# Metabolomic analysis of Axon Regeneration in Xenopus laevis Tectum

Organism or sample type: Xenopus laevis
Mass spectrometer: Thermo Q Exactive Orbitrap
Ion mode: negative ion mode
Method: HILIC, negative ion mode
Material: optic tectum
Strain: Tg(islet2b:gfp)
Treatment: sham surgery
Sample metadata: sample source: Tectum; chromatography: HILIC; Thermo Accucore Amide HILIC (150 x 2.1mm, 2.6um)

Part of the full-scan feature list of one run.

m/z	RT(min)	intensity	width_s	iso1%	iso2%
164.8387	13.62	5.7e3	17	-	-
441.6817	13.62	5.6e3	9	-	-
80.9736	13.66	9.4e4	5	-	-
84.9500	13.66	3.7e4	5	-	-
82.9707	13.66	3.5e4	3	-	-
196.8109	13.66	8.3e3	12	-	-
94.9893	13.66	5.5e3	6	-	-
214.1347	13.66	4.3e3	6	-	-
160.8412	13.74	3.8e4	4	-	-
162.8383	13.74	3.4e4	4	-	-
180.9725	13.74	1.1e4	6	-	-
162.8416	13.74	7.4e3	6	-	-
140.9118	13.74	7.4e3	6	-	-
186.1031	13.74	5.6e3	8	-	-
105.0182	13.80	4.7e4	5	-	-
84.9500	13.80	4.0e4	5	-	-
164.8385	13.80	7.3e3	7	-	-
441.6816	13.80	6.1e3	7	-	-
160.8413	13.83	3.6e4	9	-	-
162.8383	13.83	3.5e4	7	-	-
198.8080	13.83	1.7e4	8	-	-
259.8165	13.83	1.3e4	5	-	-
196.8109	13.83	1.2e4	8	-	-
164.8360	13.83	1.1e4	5	-	-
190.8941	13.83	9.9e3	12	-	-
129.9747	13.83	6.0e3	3	-	-
194.9883	13.83	4.8e3	4	-	-
262.9764	13.83	4.4e3	6	-	-
91.0004	13.83	4.2e3	9	-	-
132.8669	13.85	8.6e4	4	-	-
134.8640	13.85	5.2e4	3	-	-
136.8622	13.85	2.6e4	4	-	-
421.2273	13.85	1.4e4	4	19	-
127.0003	13.85	1.3e4	3	-	-
119.0339	13.85	1.2e4	5	-	-
248.9607	13.85	1.2e4	3	-	-
119.9459	13.85	1.0e4	13	-	-
102.9557	13.85	1.0e4	9	-	-
136.8610	13.85	9.2e3	4	-	-
316.9483	13.85	5.0e3	5	-	-
146.9651	13.85	4.7e3	5	-	-
196.9466	13.85	3.9e3	4	-	-
80.9736	13.90	1.4e5	4	1	37
105.0182	13.90	6.7e4	4	3	-
84.9500	13.90	6.1e4	4	-	-
218.0933	13.90	4.1e4	13	-	-
92.0058	13.90	2.9e4	4	-	-
188.8970	13.90	1.6e4	16	-	-
92.9268	13.90	1.6e4	4	-	-
93.0067	13.90	1.2e4	5	-	-
94.9239	13.90	1.1e4	4	-	-
200.8051	13.90	9.4e3	16	-	-
186.1032	13.90	8.7e3	9	-	-
142.9089	13.90	7.9e3	14	-	-
116.0029	13.90	7.4e3	12	-	-
94.9894	13.90	7.0e3	4	-	-
117.9999	13.90	6.8e3	6	-	-
182.0220	13.90	6.8e3	10	-	-
136.8908	13.90	6.3e3	7	-	-
222.0802	13.90	4.7e3	15	-	-
132.8669	13.95	9.8e4	4	-	-
201.8017	13.95	9.7e4	17	3	9
134.8640	13.95	6.1e4	4	-	-
255.8223	13.95	5.4e4	6	-	-
257.8194	13.95	5.0e4	6	-	-
162.8383	13.95	4.9e4	8	-	-
193.8152	13.95	4.9e4	16	-	-
221.8523	13.95	4.2e4	4	-	-
205.8394	13.95	3.6e4	4	-	-
219.8552	13.95	3.6e4	4	-	-
207.8365	13.95	3.5e4	4	-	-
259.8165	13.95	1.7e4	6	-	-
159.8444	13.95	1.5e4	12	-	-
162.8417	13.95	1.5e4	7	-	-
161.8415	13.95	1.4e4	15	-	-
164.8354	13.95	1.4e4	7	-	-
127.0003	13.95	1.4e4	6	-	-
223.8493	13.95	1.3e4	5	-	-
439.6847	13.95	6.4e3	9	-	-
177.8442	13.95	5.8e3	6	-	-
250.1118	13.95	5.0e3	7	-	-
155.8649	13.95	4.4e3	18	-	-
166.8356	13.95	4.3e3	8	-	-
158.8458	13.95	4.2e3	4	-	-
153.8678	13.99	6.6e3	15	-	-
325.1848	13.99	4.1e3	9	-	-
132.8669	14.02	1.1e5	4	-	-
256.0497	14.02	8.3e4	4	9	31
134.8937	14.02	4.0e4	4	-	-
160.8412	14.02	3.6e4	5	-	-
221.8522	14.02	2.7e4	4	-	-
188.8970	14.02	2.3e4	7	-	-
381.1606	14.02	1.7e4	4	16	-
196.8110	14.02	1.5e4	4	-	-
148.0065	14.02	1.4e4	4	-	-
286.0813	14.02	1.4e4	18	-	-
190.8941	14.02	1.2e4	12	-	-
166.9149	14.02	1.2e4	4	-	-
135.9701	14.02	1.1e4	4	-	-
116.9275	14.02	1.1e4	4	-	-
123.9010	14.02	1.0e4	4	-	-
144.9226	14.02	9.9e3	4	-	-
214.1348	14.02	9.5e3	4	-	-
200.1189	14.02	9.4e3	4	-	-
155.8734	14.02	7.0e3	5	-	-
168.9119	14.02	6.7e3	5	-	-
199.0351	14.02	5.9e3	9	-	-
173.0844	14.02	5.7e3	10	-	-
163.8385	14.02	5.2e3	10	-	-
138.8592	14.02	4.9e3	10	-	-
160.8418	14.06	7.6e3	5	-	-
82.9529	14.13	9.9e4	4	-	-
105.0182	14.13	3.7e4	4	15	-
134.8937	14.13	1.1e4	3	-	-
168.9119	14.14	5.2e3	4	-	-
84.9500	14.16	1.2e5	4	-	-
201.8017	14.16	1.1e5	5	-	-
218.0933	14.16	7.1e4	4	12	-
92.0058	14.16	6.4e4	4	-	-
257.8194	14.16	5.5e4	3	-	-
255.8223	14.16	4.9e4	3	-	-
219.8551	14.16	3.9e4	3	-	-
92.9268	14.16	3.8e4	4	-	-
207.8364	14.16	3.7e4	3	-	-
205.8394	14.16	3.5e4	4	-	-
162.8383	14.16	3.5e4	7	-	-
221.8522	14.16	3.5e4	3	-	-
128.9586	14.16	3.4e4	4	-	-
119.0339	14.16	3.4e4	4	-	-
134.8649	14.16	3.2e4	4	-	-
188.8970	14.16	2.7e4	6	-	-
94.9239	14.16	2.5e4	4	-	-
93.0067	14.16	2.3e4	4	-	-
381.1605	14.16	2.2e4	4	-	-
180.9725	14.16	2.2e4	3	-	-
421.2272	14.16	2.0e4	4	-	-
148.0066	14.16	1.9e4	4	-	-
94.9893	14.16	1.9e4	4	-	-
161.8415	14.16	1.7e4	4	-	-
259.8165	14.16	1.7e4	3	-	-
190.8941	14.16	1.7e4	18	-	-
162.8417	14.16	1.6e4	3	-	-
164.8387	14.16	1.5e4	4	-	-
182.0220	14.16	1.4e4	4	-	-
159.8444	14.16	1.4e4	5	-	-
164.8354	14.16	1.3e4	4	-	-
223.8493	14.16	1.2e4	4	-	-
135.9701	14.16	1.1e4	15	-	-
117.9999	14.16	1.1e4	8	-	-
209.8335	14.16	1.1e4	3	-	-
136.8908	14.16	1.1e4	7	-	-
119.9459	14.16	9.8e3	4	-	-
203.7987	14.16	9.7e3	4	-	-
214.1347	14.16	8.9e3	14	-	-
200.1189	14.16	8.4e3	5	-	-
236.0960	14.16	7.2e3	7	-	-
118.9297	14.16	7.1e3	4	-	-
137.0082	14.16	6.4e3	20	-	-
70.9448	14.16	6.3e3	12	-	-
256.9944	14.16	5.9e3	13	-	-
88.0028	14.16	5.7e3	14	-	-
130.9557	14.16	5.7e3	4	-	-
177.8442	14.16	5.0e3	7	-	-
110.8979	14.16	4.8e3	5	-	-
166.8340	14.16	4.8e3	5	-	-
96.9210	14.16	4.6e3	13	-	-
325.1846	14.16	4.6e3	5	-	-
238.9318	14.16	4.5e3	13	-	-
259.0502	14.16	4.5e3	8	-	-
89.0232	14.16	4.4e3	13	-	-
121.9430	14.16	4.4e3	9	-	-
179.8414	14.16	4.4e3	7	-	-
144.0344	14.16	4.3e3	10	-	-
163.8385	14.16	4.2e3	8	-	-
316.9482	14.16	4.2e3	9	-	-
264.9348	14.16	4.1e3	15	-	-
166.8358	14.16	4.1e3	6	-	-
262.9764	14.16	3.9e3	17	-	-
213.9702	14.16	3.9e3	7	-	-
150.9407	14.16	3.7e3	4	-	-
91.0024	14.20	1.7e5	3	-	-
167.9311	14.21	1.2e4	17	-	-
164.8362	14.21	1.0e4	4	-	-
197.8026	14.21	5.8e3	10	-	-
311.1691	14.21	4.0e3	7	-	-
172.0912	14.21	3.7e3	23	-	-
105.0182	14.23	9.6e4	4	-	-
132.8669	14.23	8.0e4	8	-	-
134.8640	14.23	5.0e4	12	-	-
160.8412	14.23	3.8e4	12	-	-
134.8649	14.23	3.3e4	4	-	-
92.0058	14.23	3.3e4	4	-	-
91.0028	14.23	2.6e4	9	-	-
136.8622	14.23	2.4e4	17	-	-
92.9268	14.23	2.0e4	6	-	-
94.9894	14.23	1.5e4	4	-	-
94.9239	14.23	1.4e4	4	-	-
102.9557	14.23	1.4e4	6	-	-
286.0813	14.23	1.3e4	35	-	-
93.0067	14.23	1.2e4	6	-	-
116.0029	14.23	1.1e4	6	-	-
127.0003	14.23	1.1e4	13	-	-
248.9606	14.23	1.1e4	10	-	-
116.9275	14.23	9.8e3	12	-	-
136.8610	14.23	9.5e3	6	-	-
153.8678	14.23	5.7e3	13	-	-
250.1118	14.23	5.3e3	8	-	-
222.0802	14.23	5.1e3	7	-	-
194.9883	14.23	4.7e3	8	-	-
125.8993	14.23	4.4e3	6	-	-
138.8592	14.23	4.3e3	13	-	-
166.8344	14.23	3.8e3	20	-	-
170.9436	14.23	3.8e3	4	-	-
134.8937	14.25	3.6e4	7	-	-
128.9586	14.28	2.0e4	5	-	-
134.8650	14.32	2.9e4	4	-	-
105.0182	14.35	1.1e5	3	-	-
134.8937	14.35	3.5e4	5	-	-
219.8552	14.35	3.0e4	3	-	-
221.8523	14.35	2.9e4	4	-	-
94.9894	14.35	1.8e4	3	-	-
94.9239	14.35	1.5e4	3	-	-
102.9556	14.35	1.4e4	6	-	-
107.9927	14.35	1.4e4	3	-	-
136.8908	14.35	1.3e4	10	-	-
223.8493	14.35	9.9e3	8	-	-
164.8363	14.35	7.6e3	4	-	-
72.9419	14.35	5.6e3	17	-	-
383.1576	14.35	5.5e3	18	-	-
197.8025	14.35	5.2e3	7	-	-
130.9557	14.35	4.7e3	10	-	-
163.9879	14.35	4.5e3	17	-	-
118.9298	14.35	4.4e3	5	-	-
177.8442	14.35	3.6e3	4	-	-
132.8669	14.37	8.3e4	8	-	-
84.9500	14.37	8.3e4	3	-	-
82.9707	14.37	7.2e4	4	-	-
193.8152	14.37	3.9e4	5	-	-
134.8651	14.37	2.6e4	4	-	-
92.9268	14.37	2.3e4	3	-	-
93.0067	14.37	1.5e4	3	-	-
116.0029	14.37	1.4e4	3	-	-
123.9011	14.37	1.1e4	13	-	-
211.0648	14.37	8.1e3	5	-	-
280.0704	14.37	7.3e3	12	-	-
146.9651	14.37	6.3e3	17	-	-
70.9448	14.37	6.0e3	3	-	-
278.0733	14.37	5.2e3	19	-	-
240.0048	14.37	3.7e3	23	-	-
105.0182	14.44	9.2e4	4	-	-
84.9500	14.44	5.7e4	5	-	-
218.0933	14.44	5.3e4	10	-	-
188.8970	14.44	3.1e4	5	-	-
92.0058	14.44	2.4e4	4	-	-
128.9586	14.44	2.2e4	4	-	-
180.9725	14.44	2.2e4	7	-	-
219.8551	14.44	1.8e4	6	-	-
92.9268	14.44	1.8e4	4	-	-
119.0339	14.44	1.7e4	6	-	-
162.8417	14.44	1.4e4	10	11	67
214.1347	14.44	1.2e4	10	16	-
102.9557	14.44	1.2e4	4	-	-
119.9459	14.44	1.2e4	10	-	-
116.0029	14.44	1.2e4	9	-	-
142.9089	14.44	1.1e4	4	-	-
94.9893	14.44	1.0e4	4	-	-
200.8050	14.44	1.0e4	4	-	-
248.9606	14.44	9.7e3	13	-	-
129.9748	14.44	8.8e3	10	-	-
117.9999	14.44	6.8e3	9	-	-
383.1576	14.44	6.0e3	9	-	-
211.9732	14.44	6.0e3	20	-	-
382.1639	14.44	4.7e3	7	-	-
256.9943	14.44	4.7e3	9	-	-
169.9281	14.44	4.5e3	10	-	-
231.0710	14.44	4.4e3	20	-	-
174.0941	14.44	4.2e3	15	-	-
162.8383	14.48	3.0e4	9	-	-
205.8393	14.48	2.4e4	10	-	-
207.8364	14.48	2.0e4	10	-	-
136.8908	14.48	1.7e4	7	-	-
221.8522	14.48	1.5e4	6	-	-
182.0220	14.48	1.2e4	9	-	-
153.8678	14.48	6.0e3	6	-	-
108.9009	14.48	5.0e3	8	-	-
150.8858	14.48	3.8e3	16	-	-
256.0497	14.49	1.1e5	9	10	30
201.8017	14.49	9.2e4	10	3	8
132.8669	14.49	9.0e4	5	-	-
134.8640	14.49	5.9e4	10	-	-
255.8223	14.49	5.6e4	7	-	-
257.8194	14.49	5.6e4	9	-	-
134.8651	14.49	3.8e4	10	-	-
381.1605	14.49	2.0e4	7	-	-
105.0182	14.49	2.0e4	7	-	-
259.8165	14.49	1.9e4	9	-	-
144.9226	14.49	1.8e4	9	-	-
148.0065	14.49	1.8e4	10	-	-
190.8941	14.49	1.8e4	9	-	-
128.9586	14.49	1.7e4	6	-	-
140.9119	14.49	1.7e4	7	-	-
116.9275	14.49	1.6e4	8	-	-
421.2272	14.49	1.6e4	10	-	-
166.9149	14.49	1.4e4	7	-	-
123.9011	14.49	1.4e4	6	-	-
159.8444	14.49	1.2e4	10	-	-
200.1189	14.49	1.1e4	9	-	-
167.8360	14.49	1.1e4	10	-	-
161.8414	14.49	9.7e3	7	-	-
164.8388	14.49	9.7e3	10	-	-
168.9119	14.49	8.2e3	9	-	-
135.8939	14.49	7.5e3	9	-	-
280.0704	14.49	7.1e3	9	-	-
236.0960	14.49	7.0e3	6	-	-
125.8993	14.49	7.0e3	9	-	-
146.9651	14.49	6.6e3	10	-	-
236.0870	14.49	6.3e3	10	-	-
197.0380	14.49	6.2e3	26	-	-
115.9196	14.49	6.1e3	10	-	-
155.8734	14.49	5.9e3	10	-	-
231.9316	14.49	5.5e3	6	-	-
184.0191	14.49	5.2e3	9	-	-
70.9448	14.49	4.7e3	7	-	-
171.8314	14.49	4.6e3	8	-	-
170.9436	14.49	4.6e3	9	-	-
155.8649	14.49	4.6e3	12	-	-
164.8371	14.49	4.5e3	6	-	-
230.0073	14.49	4.4e3	10	-	-
325.1847	14.49	4.0e3	15	-	-
262.9764	14.49	4.0e3	10	-	-
254.9973	14.49	4.0e3	20	-	-
132.8669	14.55	7.8e4	4	-	-
134.8937	14.55	4.0e4	8	-	-
193.8152	14.55	3.4e4	4	-	-
161.8415	14.55	8.8e3	3	-	-
136.8610	14.55	8.7e3	4	-	-
209.8335	14.55	7.6e3	4	-	-
84.9500	14.63	1.0e5	4	-	-
82.9707	14.63	9.0e4	4	-	-
92.0058	14.63	3.7e4	4	-	-
128.9586	14.63	2.6e4	3	-	-
162.8383	14.63	2.5e4	8	-	-
92.9268	14.63	2.4e4	4	-	-
119.0340	14.63	2.1e4	4	-	-
94.9893	14.63	1.9e4	5	-	-
219.8551	14.63	1.7e4	4	-	-
102.9557	14.63	1.7e4	4	-	-
221.8523	14.63	1.7e4	4	-	-
190.8941	14.63	1.4e4	6	-	-
93.0067	14.63	1.4e4	5	-	-
94.9239	14.63	1.2e4	4	-	-
116.0029	14.63	1.2e4	4	-	-
219.0967	14.63	6.6e3	4	-	-
127.0003	14.63	5.7e3	4	-	-
96.9864	14.63	5.4e3	5	-	-
280.0703	14.63	5.4e3	6	-	-
88.0028	14.63	4.6e3	8	-	-
311.1691	14.63	4.2e3	4	-	-
180.9724	14.72	1.6e4	8	-	-
136.8907	14.72	1.4e4	4	-	-
164.8360	14.72	1.0e4	4	-	-
135.9700	14.72	9.1e3	4	-	-
132.8669	14.74	9.7e4	5	-	-
162.8417	14.74	8.8e3	6	-	-
134.8937	14.76	4.1e4	8	-	-
193.8151	14.76	3.9e4	8	-	-
164.8353	14.76	1.1e4	6	-	-
164.8384	14.76	1.0e4	8	-	-
129.9748	14.76	6.2e3	8	-	-
230.0073	14.76	4.8e3	6	-	-
152.8829	14.76	3.6e3	5	-	-
94.9893	14.79	6.1e3	4	-	-
132.8669	14.83	1.4e5	4	-	-
256.0497	14.83	1.4e5	4	12	37
201.8016	14.83	1.4e5	4	3	8
134.8639	14.83	9.2e4	4	-	-
255.8223	14.83	8.4e4	4	-	-
257.8194	14.83	8.1e4	4	-	-
160.8412	14.83	8.0e4	4	-	-
235.0836	14.83	7.4e4	4	12	-
162.8383	14.83	7.0e4	4	-	-
218.0933	14.83	6.1e4	4	-	-
134.8651	14.83	5.4e4	4	-	-
136.8621	14.83	4.1e4	4	-	-
205.8393	14.83	4.0e4	4	-	-
207.8364	14.83	3.8e4	4	-	-
219.8551	14.83	3.0e4	4	-	-
221.8522	14.83	2.9e4	4	-	-
144.9226	14.83	2.9e4	4	-	-
188.8970	14.83	2.7e4	5	-	-
381.1605	14.83	2.7e4	4	-	-
259.8165	14.83	2.7e4	4	-	-
148.0065	14.83	2.5e4	4	-	-
164.8355	14.83	2.4e4	4	-	-
116.9275	14.83	2.4e4	4	-	-
190.8941	14.83	2.2e4	8	-	-
128.9586	14.83	2.2e4	8	-	-
123.9010	14.83	2.1e4	4	-	-
421.2272	14.83	2.0e4	4	18	-
161.8414	14.83	1.9e4	4	-	-
